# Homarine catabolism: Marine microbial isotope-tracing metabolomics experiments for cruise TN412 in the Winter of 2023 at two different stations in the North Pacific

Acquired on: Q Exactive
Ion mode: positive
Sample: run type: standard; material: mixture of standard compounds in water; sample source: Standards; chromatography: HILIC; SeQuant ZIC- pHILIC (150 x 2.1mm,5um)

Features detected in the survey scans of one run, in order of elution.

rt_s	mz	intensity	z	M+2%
233	233.112	4.6e4	-	-
233	255.117	4.5e4	-	-
233	153.139	4.1e4	-	-
233	392.287	4.0e4	-	-
233	260.165	4.4e4	-	-
234	502.090	2.7e5	-	-
234	547.148	1.9e5	-	-
234	313.996	8.1e4	-	-
234	290.269	6.2e4	-	-
234	256.059	6.1e4	-	-
235	560.143	6.0e4	-	-
235	198.185	5.9e4	-	-
235	94.046	5.0e4	-	-
236	188.092	5.7e4	-	-
237	64.017	1.8e5	-	-
237	73.065	5.8e4	-	-
237	193.095	5.4e4	-	-
237	117.055	4.8e4	-	-
237	142.086	4.5e4	-	-
238	137.059	2.5e5	-	-
238	107.967	5.6e4	-	-
238	112.421	5.3e4	-	-
238	236.113	3.6e4	-	-
238	354.099	3.5e4	-	-
238	292.876	3.2e4	-	-
239	172.097	1.2e5	-	-
239	112.050	4.2e4	-	-
239	256.166	3.9e4	-	-
240	119.036	2.0e5	-	-
240	111.805	5.8e4	-	-
240	107.071	5.1e4	-	-
240	67.042	3.5e4	-	-
240	163.075	3.1e4	-	-
240	80.948	2.9e4	-	-
241	201.088	1.2e5	-	-
241	111.092	9.5e4	-	-
241	279.159	4.2e4	-	-
241	150.113	4.2e4	-	-
241	400.916	3.6e4	-	-
241	239.149	3.3e4	-	-
242	176.092	1.4e5	-	-
242	230.248	7.9e4	-	-
243	141.055	5.3e4	-	-
243	159.065	5.3e4	-	-
244	212.074	7.5e4	-	-
244	208.939	5.2e4	-	-
244	96.045	3.0e4	-	-
244	329.280	2.8e4	-	-
244	161.096	6.4e4	-	-
244	446.847	4.5e4	-	-
244	339.004	4.3e4	-	-
244	112.062	4.1e4	-	-
244	112.024	4.1e4	-	-
244	252.928	4.1e4	-	-
244	428.276	3.0e4	-	-
245	526.883	4.8e4	-	-
245	380.900	4.7e4	-	-
245	260.165	4.1e4	-	-
245	274.936	4.1e4	-	-
245	139.050	2.6e4	-	-
246	94.046	6.9e4	-	-
247	473.198	1.9e5	1	-
247	216.096	5.1e4	-	-
247	217.089	4.6e4	-	-
247	159.030	4.3e4	-	-
247	115.076	4.0e4	-	-
247	128.082	2.8e4	-	-
247	123.056	2.6e4	-	-
248	220.133	8.5e4	-	-
248	392.288	4.6e4	-	-
248	199.181	3.4e4	-	-
248	171.138	2.9e4	-	-
249	112.421	4.2e4	-	-
249	65.027	2.9e4	-	-
250	362.093	4.2e4	-	-
250	109.102	3.2e4	-	-
251	112.051	6.9e4	-	-
251	235.137	3.8e4	-	-
251	310.310	3.7e4	-	-
251	424.263	3.2e4	-	-
252	259.148	3.9e4	-	-
252	95.019	3.1e4	-	-
252	164.136	2.8e4	-	-
252	127.112	2.5e4	-	-
254	152.047	3.9e4	-	-
254	233.112	3.3e4	-	-
254	105.045	3.3e4	-	-
254	98.985	3.3e4	-	-
254	139.123	3.2e4	-	-
255	354.099	4.6e4	-	-
255	204.087	4.3e4	-	-
255	158.154	3.3e4	-	-
256	486.865	3.8e4	-	-
256	190.079	3.6e4	-	-
256	358.919	2.6e4	-	-
257	252.025	5.2e4	-	-
259	102.092	2.2e5	-	-
260	85.077	2.1e5	-	-
260	161.019	3.6e4	-	-
261	420.146	4.0e4	-	-
261	96.056	2.5e4	-	-
262	102.067	3.0e5	-	-
262	110.072	2.7e5	-	-
262	97.077	2.6e5	-	-
262	125.082	2.5e5	-	-
262	75.056	2.3e5	-	-
262	84.056	2.2e5	-	-
262	87.056	2.2e5	-	-
262	122.072	2.2e5	-	-
262	89.072	2.2e5	-	-
262	103.087	2.0e5	-	-
262	128.082	1.9e5	-	-
262	154.098	1.7e5	-	-
262	113.071	1.6e5	-	-
262	151.098	1.6e5	-	-
262	136.087	1.3e5	-	-
262	115.087	1.3e5	-	-
262	114.066	1.2e5	-	-
262	117.066	1.2e5	-	-
262	165.114	1.0e5	-	-
262	138.066	9.6e4	-	-
262	91.051	8.0e4	-	-
262	127.087	7.8e4	-	-
262	100.051	7.8e4	-	-
262	138.103	6.9e4	-	-
262	109.076	6.8e4	-	-
262	99.092	6.6e4	-	-
262	153.077	6.3e4	-	-
262	111.067	5.7e4	-	-
262	69.045	5.7e4	-	-
262	141.114	4.3e4	-	-
262	365.207	4.2e4	-	-
262	195.088	4.2e4	-	-
262	150.078	4.0e4	-	-
262	72.045	3.9e4	-	-
262	100.040	3.9e4	-	-
262	127.050	3.8e4	-	-
262	88.051	3.6e4	-	-
262	67.042	3.5e4	-	-
262	157.097	3.4e4	-	-
262	84.045	3.4e4	-	-
264	115.123	3.0e4	-	-
264	65.027	2.9e4	-	-
264	288.290	2.8e4	-	-
265	122.097	3.8e4	-	-
265	215.077	2.9e4	-	-
265	160.023	2.5e4	-	-
265	223.977	1.6e5	-	-
265	117.102	4.2e4	-	-
265	548.865	4.0e4	-	-
265	105.045	3.6e4	-	-
265	199.181	3.4e4	-	-
265	474.202	3.0e4	-	-
265	60.058	2.6e4	-	-
266	336.326	6.9e4	-	-
267	144.928	5.1e4	-	-
268	424.864	4.3e4	-	-
269	112.421	4.3e4	-	-
269	80.948	2.9e4	-	-
270	126.092	8.4e4	-	-
270	244.264	3.2e4	-	-
270	89.080	2.5e4	-	-
271	122.071	7.3e4	-	-
271	112.050	4.2e4	-	-
271	632.848	3.5e4	-	-
273	235.162	3.1e4	-	-
274	112.062	5.5e4	-	-
274	65.027	3.1e4	-	-
275	112.421	4.6e4	-	-
276	152.082	5.3e4	-	-
276	126.066	5.0e4	-	-
276	163.098	3.9e4	-	-
276	97.040	3.9e4	-	-
276	141.102	3.3e4	-	-
276	98.061	2.7e4	-	-
276	154.086	1.0e5	-	-
276	338.056	6.0e4	-	-
276	492.324	3.8e4	-	-
276	239.148	3.5e4	-	-
276	72.045	3.1e4	-	-
277	226.053	3.4e4	-	-
277	260.165	2.5e4	-	-
277	96.045	2.5e4	-	-
278	400.244	9.8e4	-	-
278	112.175	6.3e4	-	-
278	89.060	4.3e4	-	-
278	164.137	3.9e4	-	-
278	112.024	3.3e4	-	-
280	82.066	4.6e4	-	-
281	112.050	4.3e4	-	-
281	223.097	4.1e4	-	-
282	73.077	2.7e5	-	-
282	182.118	7.4e4	-	-
282	106.066	4.3e4	-	-
282	355.935	3.1e4	-	-
282	84.045	2.6e4	-	-
282	428.276	2.5e4	-	-
283	114.119	1.8e5	-	-
283	227.212	4.5e4	-	-
283	310.311	2.9e4	-	-
